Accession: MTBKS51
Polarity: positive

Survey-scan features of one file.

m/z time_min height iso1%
667.123 1.50 4.5e1 -
335.008 1.53 5.0e1 -
287.971 1.54 8.4e1 -
664.110 1.54 8.1e1 -
1023.158 1.54 7.9e1 -
415.963 1.54 4.4e1 -
304.045 1.55 8.0e1 -
694.034 1.55 5.5e1 -
412.960 1.55 3.6e1 -
663.083 1.56 9.1e1 -
1024.149 1.56 4.6e1 40
397.991 1.58 7.9e1 -
454.994 1.58 3.6e1 -
397.997 1.59 7.8e1 -
679.073 1.59 4.0e1 -
320.040 1.60 5.3e1 -
661.100 1.61 4.4e1 -
646.997 1.61 3.9e1 -
719.079 1.62 1.2e2 -
692.036 1.62 8.0e1 -
998.173 1.62 6.7e1 -
695.043 1.62 5.8e1 -
661.092 1.62 4.9e1 -
1055.072 1.62 4.2e1 80
721.081 1.62 3.5e1 -
721.068 1.62 4.1e1 -
663.083 1.63 1.1e2 -
889.018 1.63 4.8e1 -
302.068 1.63 4.5e1 -
626.001 1.63 3.5e1 -
998.158 1.64 5.8e1 -
1102.077 1.64 5.7e1 -
319.046 1.64 5.3e1 -
1022.121 1.64 4.6e1 -
720.085 1.64 4.1e1 -
336.004 1.64 3.7e1 -
145.053 1.64 3.6e1 -
576.018 1.65 1.2e2 25
1051.086 1.65 3.3e1 -
413.960 1.66 7.5e1 -
450.020 1.66 4.2e1 -
1104.058 1.66 3.3e1 -
450.027 1.67 3.7e1 -
810.957 1.67 3.3e1 -
335.000 1.67 5.4e1 -
304.043 1.68 8.5e1 -
248.953 1.68 3.1e1 -
117.019 1.72 3.1e1 -
211.965 1.73 1.2e2 -
326.967 1.73 1.2e2 -
228.968 1.73 1.1e2 -
308.092 1.73 5.4e1 -
256.127 1.73 4.2e1 -
228.008 1.75 3.7e1 -
128.950 1.76 3.7e1 -
141.960 1.78 1.1e2 -
186.954 1.79 3.5e1 -
160.110 1.80 3.8e1 -
408.105 1.83 4.4e1 -
158.002 1.84 5.3e1 -
482.104 1.86 6.7e1 -
101.024 1.88 4.2e1 -
346.052 1.88 3.8e1 -
312.131 1.89 9.0e1 -
136.077 1.89 7.5e1 -
298.566 1.89 4.7e1 -
538.131 1.89 4.8e1 -
147.045 1.89 3.7e1 -
666.072 1.89 3.2e1 -
320.090 1.90 6.1e1 -
364.118 1.91 4.3e1 -
332.136 1.92 3.6e1 -
239.064 1.93 4.5e1 -
241.156 1.94 4.1e1 -
286.092 1.97 3.9e1 -
176.039 1.99 3.8e1 -
138.092 2.01 7.0e1 -
308.093 2.03 3.5e1 -
148.054 2.04 5.2e1 -
164.075 2.05 8.6e1 -
116.071 2.05 5.9e1 -
152.058 2.05 4.8e1 -
140.035 2.09 9.0e1 -
102.130 2.09 7.9e1 -
232.983 2.11 3.2e1 -
128.951 2.16 6.1e1 -
303.084 2.24 1.2e2 -
318.042 2.24 1.2e2 -
287.111 2.24 8.2e1 -
325.112 2.24 7.8e1 -
211.094 2.24 3.6e1 -
233.022 2.24 3.3e1 -
145.051 2.25 1.0e2 -
127.039 2.25 9.0e1 -
347.014 2.25 7.2e1 -
294.104 2.25 6.8e1 -
691.094 2.26 6.9e1 -
307.082 2.26 3.8e1 -
163.062 2.26 3.4e1 -
233.983 2.27 1.0e2 24
553.210 2.27 6.0e1 -
174.971 2.27 5.4e1 -
323.060 2.36 3.2e1 -
146.061 2.37 9.3e1 -
102.015 2.37 3.5e1 -
111.022 2.38 3.1e1 -
208.061 2.40 3.8e1 -
163.043 2.40 3.5e1 -
191.035 2.41 5.5e1 -
211.081 2.43 1.1e2 -
552.164 2.43 3.9e1 -
343.042 2.44 7.4e1 -
357.999 2.45 1.2e2 -
359.005 2.45 9.6e1 -
143.036 2.45 4.5e1 -
305.090 2.45 3.7e1 -
186.959 2.48 5.9e1 -
111.020 2.50 3.7e1 -
327.049 2.52 8.8e1 -
343.016 2.52 3.8e1 -
311.076 2.53 9.5e1 -
342.005 2.53 6.1e1 -
109.029 2.53 5.5e1 -
313.054 2.53 4.7e1 -
118.033 2.54 5.5e1 -
385.109 2.54 3.6e1 -
461.963 2.55 9.1e1 -
463.967 2.55 4.1e1 -
460.957 2.55 3.6e1 -
241.056 2.55 9.9e1 -
166.036 2.55 6.1e1 -
167.091 2.56 1.2e2 -
454.172 2.56 9.5e1 -
121.084 2.57 9.6e1 -
131.050 2.57 4.4e1 -
158.003 2.65 9.8e1 -
130.968 2.65 9.7e1 -
256.048 2.65 3.3e1 -
358.087 2.66 5.0e1 -
282.981 2.74 1.2e2 18
225.078 2.74 3.3e1 -
479.052 2.75 7.9e1 -
228.050 2.75 7.4e1 -
182.048 2.75 5.3e1 -
464.020 2.75 4.8e1 -
182.979 2.76 3.2e1 -
253.064 2.77 4.4e1 -
174.972 2.82 6.2e1 -
283.079 2.82 8.3e1 -
574.101 2.82 8.3e1 -
299.054 2.82 6.8e1 -
575.106 2.82 5.5e1 -
314.009 2.82 5.0e1 -
161.061 2.82 3.2e1 -
400.145 2.83 1.2e2 -
188.111 2.83 1.2e2 -
225.079 2.83 4.5e1 -
453.064 2.83 4.1e1 -
315.017 2.83 3.2e1 -
355.112 2.87 8.3e1 -
186.958 2.87 6.5e1 -
102.014 2.92 3.9e1 -
213.041 2.99 3.6e1 -
111.020 3.03 3.9e1 -
298.096 3.05 8.1e1 -
130.009 3.05 4.7e1 -
102.014 3.07 4.4e1 -
158.004 3.09 1.0e2 -
186.959 3.09 7.3e1 -
155.035 3.20 8.2e1 -
382.023 3.20 6.7e1 -
597.101 3.20 4.1e1 -
137.024 3.20 3.7e1 -
211.061 3.22 7.6e1 -
173.023 3.22 4.2e1 -
186.958 3.28 6.7e1 -
1040.142 3.34 9.8e1 -
1011.197 3.34 5.5e1 -
438.123 3.34 3.9e1 30
185.124 3.35 9.6e1 -
944.186 3.35 5.5e1 -
745.109 3.35 4.0e1 -
209.058 3.36 9.5e1 -
871.097 3.36 6.8e1 -
623.180 3.36 6.4e1 -
998.104 3.36 5.4e1 -
138.128 3.36 5.2e1 -
1013.144 3.36 5.0e1 -
367.095 3.36 4.9e1 -
189.050 3.36 4.8e1 -
834.208 3.36 3.1e1 -
449.064 3.37 7.6e1 -
423.033 3.37 6.6e1 -
950.042 3.37 5.3e1 -
189.046 3.37 3.8e1 -
872.115 3.37 3.7e1 -
352.090 3.37 3.3e1 -
506.985 3.37 3.3e1 -
393.074 3.37 7.7e1 -
665.035 3.37 3.7e1 -
211.061 3.39 5.9e1 -
130.006 3.39 4.5e1 -
411.084 3.42 8.7e1 -
441.048 3.42 8.7e1 -
354.000 3.42 6.8e1 -
409.117 3.42 5.3e1 -
341.138 3.42 3.7e1 -
208.071 3.43 7.6e1 -
425.080 3.43 5.6e1 -
130.009 3.46 5.5e1 -
148.081 3.47 3.3e1 -
130.968 3.49 9.1e1 -
310.146 3.49 4.1e1 -
102.015 3.49 3.9e1 -
128.954 3.50 7.3e1 -
457.107 3.53 3.3e1 -
757.219 3.55 1.2e2 34
186.958 3.56 6.6e1 -
158.004 3.62 1.1e2 -
130.006 3.62 5.2e1 -
154.987 3.65 3.5e1 -
193.051 3.67 3.8e1 -
125.024 3.70 6.7e1 -
102.012 3.71 3.7e1 -
422.137 3.74 1.2e2 -
744.243 3.74 3.2e1 -
385.050 3.75 5.4e1 -
400.010 3.75 4.9e1 -
141.960 3.80 8.4e1 -
236.131 3.81 9.4e1 -
1343.371 3.82 4.6e1 -
426.098 3.82 3.6e1 -
1344.351 3.82 3.2e1 -
673.126 3.83 1.1e2 53
414.086 3.83 1.1e2 45
602.094 3.83 1.0e2 45
418.174 3.83 9.2e1 -
811.217 3.83 9.2e1 -
207.480 3.83 7.9e1 -
531.170 3.83 7.8e1 -
801.713 3.83 6.3e1 47
599.160 3.83 6.0e1 -
227.080 3.83 5.8e1 -
793.241 3.83 3.8e1 -
739.212 3.83 3.3e1 -
378.023 3.84 9.4e1 -
373.116 3.84 6.5e1 -
233.089 3.84 4.7e1 -
573.142 3.84 4.4e1 -
412.097 3.84 4.4e1 -
459.053 3.84 3.6e1 -
994.769 3.84 3.5e1 -
370.120 3.84 3.3e1 -
174.970 3.85 5.8e1 -
923.131 3.86 3.6e1 -
381.109 3.86 4.5e1 -
383.121 3.87 8.2e1 -
382.100 3.87 7.5e1 -
385.117 3.87 5.0e1 -
403.115 3.87 3.8e1 -
238.072 3.88 1.2e2 -
535.001 3.88 7.2e1 -
239.068 3.88 6.6e1 -
308.113 3.88 6.3e1 -
531.996 3.88 4.7e1 -
757.225 3.89 5.5e1 -
186.959 3.91 5.1e1 -
428.179 3.91 4.5e1 -
194.134 3.92 3.4e1 -
102.015 3.93 4.3e1 -
355.114 3.95 6.7e1 -
741.231 3.96 4.1e1 -
335.065 3.96 3.5e1 -
226.082 3.97 5.6e1 -
790.277 3.97 1.0e2 -
635.158 3.97 9.9e1 -
175.041 3.97 6.2e1 -
796.237 3.97 5.2e1 -
338.015 3.97 3.5e1 -
700.277 3.98 5.8e1 -
320.018 3.98 4.9e1 -
242.108 3.98 3.1e1 -
154.990 3.99 4.3e1 -
193.049 4.00 3.5e1 -
208.145 4.01 4.6e1 -
189.131 4.01 3.6e1 -
149.095 4.01 3.5e1 -
225.148 4.02 6.8e1 -
191.035 4.03 4.4e1 -
186.960 4.07 7.4e1 -
492.148 4.07 5.0e1 -
154.993 4.09 3.4e1 -
757.219 4.10 8.1e1 35
595.169 4.14 5.6e1 -
1181.309 4.15 9.9e1 50
339.106 4.15 6.4e1 -
1375.352 4.16 7.7e1 80
339.110 4.16 5.9e1 -
1361.390 4.16 4.2e1 -
617.603 4.16 3.5e1 76
1359.371 4.17 3.5e1 71
351.027 4.19 5.5e1 -
161.024 4.19 4.6e1 -
180.043 4.19 4.4e1 -
379.985 4.19 4.1e1 -
229.973 4.19 4.0e1 -
192.043 4.19 3.3e1 -
484.188 4.20 6.2e1 -
1373.373 4.21 9.3e1 71
476.308 4.22 5.3e1 -
520.182 4.24 6.4e1 -
648.073 4.26 3.9e1 -
127.040 4.27 1.0e2 -
376.052 4.27 7.5e1 -
700.150 4.27 5.1e1 -
698.177 4.28 9.3e1 -
345.117 4.28 8.0e1 -
377.051 4.28 7.5e1 -
669.224 4.28 4.3e1 -
154.988 4.28 3.6e1 -
109.028 4.28 3.1e1 -
449.109 4.30 1.1e2 26
339.112 4.30 3.2e1 -
1361.374 4.30 8.5e1 -
772.274 4.36 8.4e1 48
808.155 4.36 5.2e1 -
741.230 4.36 4.5e1 52
154.992 4.37 3.6e1 -
315.135 4.38 5.1e1 -
130.968 4.40 9.4e1 -
110.019 4.42 3.8e1 -
512.217 4.44 4.3e1 -
426.079 4.45 5.7e1 -
537.999 4.46 7.1e1 -
880.187 4.46 6.5e1 -
177.054 4.46 3.6e1 -
130.066 4.46 1.2e2 -
205.046 4.46 7.5e1 -
452.035 4.46 6.8e1 -
421.017 4.46 6.5e1 -
479.085 4.46 4.8e1 -
453.041 4.46 4.4e1 -
547.148 4.46 4.4e1 -
412.215 4.47 5.8e1 -
441.181 4.47 3.9e1 -
815.342 4.48 3.8e1 -
154.990 4.52 4.0e1 -
225.149 4.55 1.2e2 -
440.114 4.56 1.2e2 -
441.121 4.56 6.6e1 34
165.127 4.56 4.9e1 -
189.128 4.56 4.4e1 -
933.268 4.57 4.2e1 -
207.065 4.57 3.4e1 -
632.083 4.60 4.7e1 -
674.119 4.60 3.1e1 -
128.953 4.61 8.6e1 -
102.014 4.61 4.5e1 -
528.062 4.61 4.3e1 36
111.984 4.62 3.7e1 -
503.193 4.67 6.0e1 -
186.959 4.68 8.3e1 -
410.031 4.72 4.6e1 -
512.213 4.72 3.1e1 -
374.146 4.73 1.0e2 -
237.115 4.74 4.5e1 -
355.120 4.79 9.1e1 23
325.109 4.81 5.0e1 -
154.988 4.81 4.4e1 -
188.108 4.81 3.5e1 -
350.010 4.87 1.2e2 -
365.048 4.87 1.1e2 -
413.019 4.87 8.4e1 -
967.351 4.87 4.2e1 -
1143.212 4.88 6.7e1 42
601.066 4.88 6.1e1 -
589.114 4.88 5.0e1 -
803.133 4.88 3.5e1 -
512.210 4.89 1.1e2 -
369.101 4.89 8.8e1 21
547.142 4.89 7.9e1 -
1378.362 4.89 6.7e1 76
1070.196 4.89 6.5e1 48
426.162 4.89 6.2e1 -
870.179 4.89 5.4e1 -
357.078 4.89 4.6e1 -
776.096 4.89 4.1e1 -
1081.172 4.89 3.7e1 -
740.096 4.89 3.3e1 -
1413.248 4.90 1.2e2 139
1048.203 4.90 9.3e1 71
391.066 4.90 8.9e1 -
1361.327 4.90 8.5e1 72
1399.247 4.90 8.2e1 -
885.213 4.90 7.2e1 -
1022.254 4.90 6.8e1 31
1061.167 4.90 6.5e1 -
700.634 4.90 6.3e1 -
731.143 4.90 5.5e1 -
1383.300 4.90 5.4e1 -
